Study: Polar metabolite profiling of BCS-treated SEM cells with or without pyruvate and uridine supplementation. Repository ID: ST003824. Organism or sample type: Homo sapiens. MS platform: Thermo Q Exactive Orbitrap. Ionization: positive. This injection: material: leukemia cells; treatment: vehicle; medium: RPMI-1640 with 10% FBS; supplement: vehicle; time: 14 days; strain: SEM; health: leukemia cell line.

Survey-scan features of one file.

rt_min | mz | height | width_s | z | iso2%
6.19 | 203.081 | 6.0e4 | 46 | - | -
6.19 | 338.087 | 6.0e4 | 22 | - | -
6.19 | 214.099 | 4.6e4 | 12 | - | -
6.19 | 223.169 | 3.4e4 | 16 | - | -
6.22 | 90.055 | 2.1e5 | 27 | - | -
6.22 | 145.072 | 6.8e4 | 10 | - | -
6.22 | 101.115 | 4.3e4 | 45 | - | -
6.22 | 338.017 | 4.1e4 | 15 | - | -
6.22 | 283.189 | 4.0e4 | 56 | - | -
6.22 | 152.106 | 3.7e4 | 6 | - | -
6.22 | 176.091 | 3.7e4 | 7 | - | -
6.22 | 87.104 | 3.4e4 | 27 | - | -
6.24 | 146.980 | 3.0e5 | 96 | - | -
6.24 | 239.086 | 4.4e4 | 18 | - | -
6.24 | 101.071 | 4.3e4 | 19 | - | -
6.24 | 314.145 | 4.1e4 | 39 | - | -
6.24 | 164.091 | 4.1e4 | 21 | - | -
6.24 | 344.204 | 3.9e4 | 21 | - | -
6.24 | 216.195 | 3.7e4 | 12 | - | -
6.27 | 219.174 | 4.6e4 | 51 | - | -
6.27 | 150.000 | 4.4e4 | 27 | - | -
6.27 | 295.056 | 4.2e4 | 48 | - | -
6.27 | 230.138 | 3.4e4 | 45 | - | -
6.29 | 72.044 | 1.1e5 | 42 | - | -
6.29 | 438.376 | 5.0e4 | 74 | - | -
6.29 | 166.107 | 4.1e4 | 12 | - | -
6.29 | 127.111 | 3.7e4 | 10 | - | -
6.29 | 165.091 | 3.6e4 | 54 | - | -
6.32 | 155.075 | 1.6e5 | 22 | - | -
6.32 | 156.065 | 1.4e5 | 9 | - | -
6.32 | 237.195 | 5.5e4 | 63 | - | -
6.32 | 216.086 | 5.3e4 | 27 | - | -
6.32 | 112.075 | 4.2e4 | 28 | - | -
6.32 | 502.242 | 4.0e4 | 6 | - | -
6.32 | 151.056 | 3.9e4 | 16 | - | -
6.32 | 125.096 | 3.5e4 | 13 | - | -
6.34 | 137.045 | 4.0e5 | 22 | - | -
6.34 | 146.060 | 2.3e5 | 19 | - | -
6.34 | 160.017 | 2.2e5 | 22 | - | -
6.34 | 159.091 | 1.8e5 | 18 | - | -
6.34 | 156.065 | 1.6e5 | 22 | - | -
6.34 | 156.078 | 1.4e5 | 16 | - | -
6.34 | 144.080 | 1.4e5 | 19 | - | -
6.34 | 143.081 | 1.3e5 | 28 | - | -
6.34 | 132.080 | 1.0e5 | 21 | - | -
6.34 | 157.078 | 8.7e4 | 18 | - | -
6.34 | 186.148 | 4.8e4 | 79 | - | -
6.34 | 143.072 | 4.4e4 | 12 | - | -
6.34 | 202.107 | 4.1e4 | 12 | - | -
6.34 | 197.117 | 3.9e4 | 25 | - | -
6.34 | 328.108 | 3.6e4 | 34 | - | -
6.37 | 203.102 | 2.2e5 | 21 | - | -
6.37 | 157.071 | 2.1e5 | 22 | - | -
6.37 | 118.065 | 1.4e5 | 24 | - | -
6.37 | 151.057 | 6.5e4 | 16 | - | -
6.37 | 108.060 | 5.8e4 | 22 | - | -
6.39 | 140.044 | 3.9e5 | 21 | - | -
6.39 | 227.078 | 5.2e4 | 12 | - | -
6.39 | 782.951 | 4.7e4 | 21 | - | -
6.39 | 162.112 | 4.3e4 | 21 | - | -
6.39 | 180.101 | 3.6e4 | 24 | - | -
6.42 | 138.054 | 1.4e5 | 24 | - | -
6.42 | 107.065 | 1.3e5 | 18 | - | -
6.42 | 139.047 | 8.0e4 | 18 | - | -
6.42 | 170.060 | 6.7e4 | 16 | - | -
6.42 | 111.059 | 6.2e4 | 19 | - | -
6.42 | 130.065 | 6.2e4 | 18 | - | -
6.42 | 157.064 | 5.2e4 | 19 | - | -
6.42 | 91.039 | 4.8e4 | 18 | - | -
6.42 | 77.027 | 3.8e4 | 19 | - | -
6.42 | 197.153 | 3.4e4 | 18 | - | -
6.42 | 308.116 | 3.4e4 | 13 | - | -
6.44 | 172.067 | 8.5e4 | 19 | - | -
6.44 | 482.403 | 4.9e4 | 34 | - | -
6.44 | 156.123 | 4.8e4 | 15 | - | -
6.44 | 515.410 | 4.4e4 | 30 | - | -
6.44 | 187.096 | 3.8e4 | 27 | - | -
6.47 | 119.081 | 1.9e5 | 33 | - | -
6.47 | 222.097 | 1.6e5 | 21 | - | -
6.47 | 204.086 | 1.3e5 | 21 | - | -
6.47 | 156.066 | 1.3e5 | 16 | - | -
6.47 | 804.936 | 1.2e5 | 45 | 1 | 34
6.47 | 185.128 | 9.8e4 | 93 | - | -
6.47 | 186.076 | 9.1e4 | 19 | - | -
6.47 | 138.043 | 6.5e4 | 21 | - | -
6.47 | 235.080 | 5.5e4 | 69 | - | -
6.47 | 277.199 | 5.3e4 | 76 | - | -
6.47 | 681.474 | 4.9e4 | 26 | - | -
6.47 | 140.052 | 4.9e4 | 13 | - | -
6.47 | 202.143 | 4.3e4 | 63 | - | -
6.47 | 138.044 | 4.2e4 | 15 | - | -
6.47 | 179.063 | 4.0e4 | 13 | - | -
6.47 | 773.964 | 4.0e4 | 9 | - | -
6.49 | 253.179 | 4.7e4 | 53 | - | -
6.49 | 213.148 | 4.0e4 | 54 | - | -
6.52 | 445.976 | 4.3e5 | 6 | - | -
6.52 | 166.071 | 3.5e5 | 6 | - | -
6.52 | 204.122 | 2.7e5 | 6 | - | -
6.52 | 231.097 | 1.9e5 | 6 | - | -
6.52 | 220.117 | 7.4e4 | 18 | - | -
6.52 | 315.121 | 6.3e4 | 17 | - | -
6.52 | 232.081 | 6.3e4 | 33 | - | -
6.52 | 344.226 | 5.6e4 | 50 | - | -
6.52 | 123.013 | 5.3e4 | 12 | - | -
6.52 | 214.071 | 5.3e4 | 24 | - | -
6.52 | 129.066 | 4.3e4 | 10 | - | -
6.52 | 287.220 | 4.0e4 | 42 | - | -
6.52 | 240.152 | 4.0e4 | 7 | - | -
6.52 | 129.104 | 3.5e4 | 6 | - | -
6.52 | 252.188 | 3.5e4 | 10 | - | -
6.54 | 202.016 | 7.7e4 | 51 | - | -
6.54 | 820.910 | 4.3e4 | 39 | - | -
6.54 | 272.185 | 3.7e4 | 54 | - | -
6.54 | 71.085 | 3.6e4 | 35 | - | -
6.54 | 286.248 | 3.6e4 | 39 | - | -
6.57 | 118.122 | 1.7e5 | 17 | - | -
6.57 | 282.119 | 8.1e4 | 15 | - | -
6.57 | 124.024 | 7.2e4 | 25 | - | -
6.57 | 159.076 | 5.0e4 | 18 | - | -
6.59 | 375.005 | 1.0e5 | 32 | - | -
6.59 | 200.037 | 4.2e4 | 44 | - | -
6.59 | 424.943 | 3.8e4 | 35 | - | -
6.59 | 178.086 | 3.6e4 | 13 | - | -
6.62 | 178.122 | 4.2e5 | 24 | 1 | -
6.62 | 772.962 | 1.0e5 | 38 | - | -
6.62 | 170.117 | 9.6e4 | 73 | - | -
6.62 | 189.087 | 4.6e4 | 54 | - | -
6.62 | 441.002 | 3.5e4 | 33 | - | -
6.64 | 90.091 | 2.7e5 | 17 | - | -
6.67 | 814.927 | 4.9e5 | 6 | - | -
6.67 | 419.962 | 2.1e5 | 6 | - | -
6.67 | 367.003 | 1.3e5 | 6 | - | -
6.69 | 245.193 | 3.9e4 | 24 | - | -
6.69 | 773.965 | 3.6e4 | 9 | - | -
6.72 | 359.011 | 3.6e5 | 42 | 1 | 9
6.72 | 304.050 | 2.8e5 | 38 | 1 | -
6.72 | 408.969 | 1.5e5 | 41 | - | -
6.72 | 146.044 | 6.4e4 | 58 | - | -
6.72 | 374.985 | 6.4e4 | 35 | - | -
6.72 | 150.112 | 4.8e4 | 14 | - | -
6.72 | 445.380 | 4.5e4 | 51 | - | -
6.72 | 126.091 | 3.6e4 | 14 | - | -
6.72 | 229.042 | 3.4e4 | 21 | - | -
6.74 | 182.027 | 1.5e5 | 65 | - | -
6.74 | 203.175 | 1.1e5 | 84 | - | -
6.74 | 461.356 | 9.6e4 | 80 | - | -
6.74 | 204.134 | 9.0e4 | 18 | - | -
6.74 | 153.053 | 5.4e4 | 14 | - | -
6.74 | 462.984 | 4.8e4 | 36 | - | -
6.77 | 205.104 | 2.5e5 | 14 | - | -
6.77 | 145.072 | 9.8e4 | 15 | - | -
6.77 | 133.072 | 9.6e4 | 15 | - | -
6.77 | 190.012 | 6.8e4 | 14 | - | -
6.77 | 504.034 | 4.3e4 | 32 | - | -
6.79 | 345.085 | 1.7e5 | 27 | 1 | -
6.79 | 173.164 | 1.5e5 | 15 | - | -
6.79 | 227.086 | 1.5e5 | 15 | - | -
6.79 | 134.081 | 9.9e4 | 18 | - | -
6.79 | 150.091 | 3.4e4 | 9 | - | -
6.82 | 261.120 | 5.5e4 | 29 | - | -
6.84 | 159.149 | 6.9e4 | 12 | - | -
6.87 | 148.096 | 2.5e5 | 21 | - | -
6.87 | 165.087 | 1.5e5 | 9 | - | -
6.87 | 444.377 | 1.5e5 | 78 | - | -
6.87 | 210.100 | 5.8e4 | 69 | - | -
6.87 | 278.086 | 3.8e4 | 11 | - | -
6.90 | 440.940 | 8.6e4 | 76 | - | -
6.90 | 115.123 | 4.8e4 | 36 | - | -
6.92 | 232.042 | 3.6e5 | 27 | - | -
6.92 | 214.032 | 2.0e5 | 30 | - | -
6.92 | 309.039 | 4.5e4 | 26 | - | -
6.95 | 130.086 | 1.7e5 | 35 | - | -
6.95 | 367.091 | 1.4e5 | 26 | - | -
6.95 | 721.500 | 1.1e5 | 135 | - | -
6.95 | 174.997 | 8.7e4 | 17 | - | -
6.95 | 300.068 | 3.7e4 | 12 | - | -
6.97 | 203.138 | 5.1e5 | 17 | 1 | -
6.97 | 214.143 | 2.9e5 | 12 | 1 | -
6.97 | 124.024 | 1.3e5 | 20 | - | -
6.97 | 183.061 | 6.5e4 | 35 | - | -
6.97 | 112.099 | 3.9e4 | 12 | - | -
6.97 | 89.107 | 3.6e4 | 39 | - | -
7.00 | 206.077 | 1.4e5 | 27 | - | -
7.00 | 243.964 | 3.6e4 | 14 | - | -
7.02 | 181.028 | 2.5e5 | 29 | - | -
7.02 | 185.092 | 2.2e5 | 17 | - | -
7.02 | 142.035 | 7.6e4 | 32 | - | -
7.02 | 103.039 | 7.6e4 | 21 | - | -
7.02 | 255.008 | 7.5e4 | 15 | - | -
7.02 | 162.997 | 6.9e4 | 14 | - | -
7.02 | 380.993 | 6.3e4 | 17 | - | -
7.02 | 162.008 | 5.7e4 | 50 | - | -
7.02 | 166.122 | 4.6e4 | 8 | - | -
7.02 | 156.987 | 3.6e4 | 11 | - | -
7.05 | 140.002 | 1.6e5 | 30 | - | -
7.05 | 222.054 | 6.8e4 | 32 | - | -
7.05 | 177.088 | 6.7e4 | 11 | - | -
7.05 | 132.095 | 6.4e4 | 11 | - | -
7.05 | 157.133 | 6.1e4 | 50 | - | -
7.07 | 241.079 | 2.2e5 | 9 | - | -
7.07 | 224.039 | 4.6e4 | 14 | - | -
7.07 | 362.042 | 4.1e4 | 15 | - | -
7.07 | 335.104 | 3.8e4 | 8 | - | -
7.10 | 234.076 | 5.6e5 | 87 | - | -
7.10 | 219.097 | 5.1e5 | 9 | - | -
7.10 | 413.139 | 1.6e5 | 9 | - | -
7.10 | 410.966 | 1.4e5 | 10 | - | -
7.10 | 433.136 | 1.3e5 | 9 | - | -
7.10 | 204.043 | 1.2e5 | 21 | - | -
7.10 | 168.076 | 8.6e4 | 9 | - | -
7.10 | 245.076 | 6.9e4 | 7 | - | -
7.10 | 220.117 | 4.4e4 | 11 | - | -
7.12 | 189.087 | 5.2e5 | 7 | - | -
7.12 | 776.958 | 3.3e5 | 7 | 1 | 23
7.12 | 754.976 | 2.8e5 | 7 | 1 | -
7.12 | 164.091 | 2.4e5 | 9 | - | -
7.12 | 258.107 | 1.9e5 | 7 | - | -
7.12 | 203.102 | 1.5e5 | 14 | - | -
7.12 | 280.089 | 1.5e5 | 6 | - | -
7.12 | 84.044 | 1.4e5 | 21 | - | -
7.12 | 600.073 | 1.4e5 | 9 | - | -
7.12 | 205.081 | 1.4e5 | 7 | - | -
7.12 | 171.076 | 1.1e5 | 7 | - | -
7.12 | 267.108 | 1.1e5 | 7 | - | -
7.12 | 371.190 | 9.0e4 | 6 | - | -
7.12 | 141.066 | 8.7e4 | 10 | - | -
7.12 | 486.061 | 8.5e4 | 7 | - | -
7.12 | 230.113 | 8.2e4 | 9 | - | -
7.12 | 792.932 | 8.2e4 | 7 | - | -
7.12 | 256.092 | 7.5e4 | 7 | - | -
7.12 | 126.055 | 7.1e4 | 10 | - | -
7.12 | 184.060 | 6.2e4 | 25 | - | -
7.12 | 129.065 | 5.5e4 | 10 | - | -
7.12 | 227.102 | 5.5e4 | 15 | - | -
7.12 | 253.129 | 4.9e4 | 14 | - | -
7.12 | 167.081 | 4.8e4 | 27 | - | -
7.12 | 198.087 | 4.5e4 | 6 | - | -
7.12 | 296.063 | 4.4e4 | 6 | - | -
7.15 | 190.107 | 5.4e5 | 10 | 1 | -
7.15 | 257.076 | 4.7e5 | 7 | - | -
7.15 | 191.102 | 4.0e5 | 9 | - | -
7.15 | 168.011 | 3.6e5 | 9 | - | -
7.15 | 319.019 | 3.6e5 | 9 | - | -
7.15 | 187.107 | 3.1e5 | 10 | - | -
7.15 | 346.052 | 3.0e5 | 9 | 1 | -
7.15 | 559.994 | 2.5e5 | 7 | 1 | 46
7.15 | 158.044 | 2.0e5 | 9 | - | -
7.15 | 275.087 | 1.9e5 | 10 | - | -
7.15 | 157.060 | 1.9e5 | 9 | - | -
7.15 | 205.118 | 1.9e5 | 9 | - | -
7.15 | 653.099 | 1.8e5 | 7 | 1 | -
7.15 | 194.048 | 1.6e5 | 22 | - | -
7.15 | 348.992 | 1.6e5 | 7 | - | -
7.15 | 217.081 | 1.3e5 | 7 | - | -
7.15 | 162.076 | 1.3e5 | 10 | - | -
7.15 | 101.107 | 1.2e5 | 44 | - | -
7.15 | 228.097 | 1.2e5 | 7 | - | -
7.15 | 172.060 | 1.1e5 | 10 | - | -
7.15 | 283.079 | 9.9e4 | 10 | - | -
7.15 | 244.081 | 9.8e4 | 7 | - | -
7.15 | 258.097 | 9.1e4 | 6 | - | -
7.15 | 173.092 | 8.3e4 | 6 | - | -
7.15 | 201.087 | 7.7e4 | 9 | - | -
7.15 | 174.076 | 6.3e4 | 7 | - | -
7.15 | 131.060 | 5.9e4 | 7 | - | -
7.15 | 784.949 | 5.8e4 | 6 | - | -
7.15 | 196.096 | 5.8e4 | 10 | - | -
7.15 | 341.180 | 5.7e4 | 6 | - | -
7.15 | 154.049 | 5.6e4 | 22 | - | -
7.15 | 246.133 | 5.1e4 | 12 | - | -
7.15 | 421.319 | 4.5e4 | 94 | - | -
7.17 | 124.087 | 4.9e5 | 12 | - | -
7.17 | 123.096 | 3.1e5 | 10 | - | -
7.17 | 207.062 | 2.8e5 | 9 | - | -
7.17 | 116.064 | 2.6e5 | 12 | - | -
7.17 | 217.117 | 2.5e5 | 15 | - | -
7.17 | 542.959 | 2.3e5 | 7 | - | -
7.17 | 324.038 | 2.1e5 | 9 | - | -
7.17 | 320.076 | 2.0e5 | 7 | - | -
7.17 | 222.097 | 1.7e5 | 17 | - | -
7.17 | 303.081 | 1.6e5 | 7 | - | -
7.17 | 558.929 | 1.3e5 | 6 | - | -
7.17 | 640.030 | 1.2e5 | 7 | - | -
7.17 | 127.050 | 1.1e5 | 9 | - | -
7.17 | 160.096 | 1.0e5 | 18 | - | -
7.17 | 128.034 | 9.9e4 | 7 | - | -
7.17 | 144.065 | 9.8e4 | 10 | - | -
7.17 | 76.088 | 9.7e4 | 9 | - | -
7.17 | 159.112 | 7.6e4 | 12 | - | -
7.17 | 176.128 | 7.3e4 | 25 | - | -
7.17 | 142.122 | 6.6e4 | 128 | - | -
7.17 | 288.202 | 6.3e4 | 13 | - | -
7.17 | 244.117 | 4.3e4 | 10 | - | -
7.17 | 252.122 | 4.1e4 | 21 | - | -
7.17 | 279.179 | 4.1e4 | 66 | - | -
7.17 | 229.118 | 4.0e4 | 6 | - | -
7.17 | 400.241 | 3.5e4 | 7 | - | -
7.20 | 155.010 | 3.4e5 | 9 | - | -
7.20 | 424.087 | 1.1e5 | 15 | - | -
7.20 | 176.992 | 8.4e4 | 6 | - | -
7.20 | 447.053 | 7.6e4 | 12 | - | -
7.20 | 146.081 | 7.1e4 | 15 | - | -
7.20 | 124.095 | 6.9e4 | 6 | - | -
7.20 | 277.136 | 6.2e4 | 9 | - | -
7.20 | 81.044 | 4.8e4 | 72 | - | -
7.20 | 175.071 | 4.7e4 | 10 | - | -
7.20 | 188.091 | 3.6e4 | 13 | - | -
7.22 | 160.133 | 5.2e5 | 10 | - | -
7.22 | 117.067 | 3.0e5 | 6 | - | -
7.22 | 270.073 | 2.4e5 | 7 | - | -
7.22 | 636.036 | 1.5e5 | 6 | - | -
7.22 | 170.117 | 9.4e4 | 86 | - | -
7.22 | 213.123 | 8.9e4 | 94 | - | -
7.22 | 178.107 | 5.8e4 | 44 | - | -
7.22 | 177.112 | 4.9e4 | 70 | - | -
7.22 | 114.055 | 4.9e4 | 12 | - | -
7.22 | 253.154 | 4.5e4 | 10 | - | -
7.25 | 83.060 | 2.5e5 | 16 | - | -
7.25 | 442.097 | 2.5e5 | 13 | - | -
7.25 | 116.036 | 2.0e5 | 18 | - | -
7.25 | 441.101 | 6.8e4 | 12 | - | -
7.25 | 186.112 | 6.4e4 | 34 | - | -
7.25 | 758.211 | 6.3e4 | 122 | - | -
7.25 | 141.138 | 5.8e4 | 9 | - | -
7.25 | 396.965 | 5.4e4 | 10 | - | -
7.25 | 384.293 | 5.2e4 | 57 | - | -
7.27 | 174.997 | 2.1e5 | 12 | - | -
7.27 | 366.048 | 1.6e5 | 16 | - | -
7.27 | 116.059 | 1.2e5 | 12 | - | -
7.27 | 451.005 | 1.1e5 | 6 | - | -
7.27 | 304.247 | 1.0e5 | 22 | - | -
7.27 | 202.071 | 8.6e4 | 21 | - | -
7.27 | 138.091 | 8.2e4 | 28 | - | -
7.27 | 359.252 | 7.8e4 | 10 | - | -
7.27 | 122.120 | 7.7e4 | 13 | - | -
7.27 | 87.044 | 6.4e4 | 41 | - | -
7.27 | 308.069 | 6.4e4 | 24 | - | -
7.27 | 358.366 | 6.1e4 | 57 | - | -
7.27 | 356.277 | 5.6e4 | 30 | - | -
7.27 | 137.096 | 5.4e4 | 15 | - | -
7.27 | 330.007 | 5.3e4 | 77 | - | -
7.27 | 612.175 | 4.9e4 | 12 | - | -
7.27 | 221.016 | 3.9e4 | 7 | - | -
7.27 | 180.101 | 3.8e4 | 39 | - | -
7.30 | 247.166 | 3.0e5 | 162 | 1 | -
7.30 | 327.156 | 2.5e5 | 13 | - | -
7.30 | 157.097 | 1.8e5 | 16 | - | -
7.30 | 187.180 | 1.5e5 | 71 | - | -
7.30 | 176.091 | 1.5e5 | 16 | - | -
7.30 | 244.093 | 1.2e5 | 12 | - | -
7.30 | 231.133 | 1.1e5 | 12 | - | -
7.30 | 256.175 | 8.7e4 | 144 | - | -
7.30 | 100.075 | 8.5e4 | 38 | - | -
7.30 | 164.143 | 7.7e4 | 53 | - | -
7.30 | 147.091 | 7.4e4 | 66 | - | -
7.30 | 122.090 | 6.8e4 | 10 | - | -
7.30 | 73.065 | 6.8e4 | 42 | - | -
7.30 | 203.061 | 5.2e4 | 16 | - | -
7.30 | 133.086 | 5.1e4 | 47 | - | -
7.30 | 237.147 | 5.1e4 | 7 | - | -
7.30 | 253.179 | 4.9e4 | 57 | - | -
7.30 | 308.278 | 4.9e4 | 12 | - | -
7.30 | 431.381 | 4.8e4 | 9 | - | -
7.30 | 165.091 | 4.7e4 | 27 | - | -
7.30 | 199.096 | 4.1e4 | 86 | - | -
7.30 | 168.138 | 4.0e4 | 13 | - | -
7.30 | 684.194 | 3.8e4 | 56 | - | -
7.30 | 137.065 | 3.4e4 | 38 | - | -
7.32 | 296.130 | 3.0e5 | 87 | 1 | -
7.32 | 481.112 | 1.5e5 | 13 | - | -
7.32 | 779.510 | 1.4e5 | 9 | - | -
7.32 | 152.016 | 1.3e5 | 88 | - | -
7.32 | 354.200 | 1.2e5 | 16 | - | -
7.32 | 506.345 | 7.8e4 | 13 | - | -
7.32 | 178.159 | 7.3e4 | 68 | - | -
7.32 | 434.332 | 7.0e4 | 48 | - | -
7.32 | 228.086 | 6.8e4 | 12 | - | -
7.32 | 235.168 | 6.3e4 | 26 | - | -
7.32 | 343.257 | 5.9e4 | 9 | - | -
7.32 | 233.174 | 5.7e4 | 73 | - | -
7.32 | 498.279 | 5.7e4 | 9 | - | -
7.32 | 207.123 | 5.0e4 | 27 | - | -
7.32 | 128.107 | 5.0e4 | 56 | - | -
7.32 | 328.108 | 4.7e4 | 10 | - | -
7.32 | 281.139 | 4.6e4 | 33 | - | -
7.32 | 212.212 | 4.2e4 | 9 | - | -
7.32 | 438.376 | 4.1e4 | 53 | - | -
7.35 | 152.047 | 4.8e5 | 200 | - | -
7.35 | 83.060 | 2.3e5 | 9 | - | -
7.35 | 136.112 | 1.6e5 | 111 | - | -
7.35 | 146.117 | 1.5e5 | 12 | - | -
7.35 | 150.127 | 1.3e5 | 88 | - | -
7.35 | 778.507 | 1.2e5 | 16 | - | -
7.35 | 157.169 | 1.1e5 | 88 | - | -
7.35 | 202.180 | 1.0e5 | 158 | - | -
7.35 | 295.210 | 8.8e4 | 194 | - | -
7.35 | 499.065 | 8.8e4 | 20 | - | -
7.35 | 323.106 | 8.4e4 | 15 | - | -
7.35 | 194.102 | 8.1e4 | 12 | - | -
7.35 | 222.112 | 7.6e4 | 109 | - | -
